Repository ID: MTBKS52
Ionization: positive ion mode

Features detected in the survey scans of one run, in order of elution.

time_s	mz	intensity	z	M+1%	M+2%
808	336.329	2.9e1	-	-	-
808	291.617	2.1e1	-	-	-
808	102.130	9.1e0	-	-	-
808	482.410	2.3e1	-	-	-
808	137.971	1.5e1	-	-	-
809	443.342	3.4e1	-	-	-
809	117.968	1.0e1	-	-	-
810	917.541	3.0e1	-	-	-
810	263.243	2.8e1	-	-	-
810	304.980	1.7e1	-	-	-
810	491.177	2.0e1	1	35	-
810	526.442	1.2e1	-	-	-
811	271.104	3.2e1	-	-	-
811	511.245	2.3e1	-	-	-
811	491.170	2.2e1	1	32	-
811	270.606	1.8e1	-	-	-
811	157.000	1.1e1	-	-	-
811	448.268	5.4e1	-	-	-
812	145.957	1.5e1	-	-	-
812	138.984	1.3e1	-	-	-
812	110.021	2.4e1	-	-	-
813	290.619	4.2e1	2	41	-
813	540.207	3.6e1	-	-	-
813	966.538	2.8e1	-	-	-
813	435.255	2.5e1	-	-	-
813	270.613	1.5e1	-	-	-
813	142.998	1.2e1	-	-	-
813	512.232	1.0e1	-	-	-
813	113.020	3.3e1	-	-	-
813	579.197	1.7e1	-	-	-
813	117.963	1.1e1	-	-	-
814	182.975	3.2e1	-	-	-
814	243.890	2.7e1	-	-	-
814	245.886	1.4e1	-	-	-
815	536.197	2.4e1	-	-	-
815	101.075	2.2e1	-	-	-
815	537.197	3.7e1	-	-	-
815	112.522	3.2e1	-	-	-
815	114.018	1.2e1	-	-	-
815	158.974	1.1e1	-	-	-
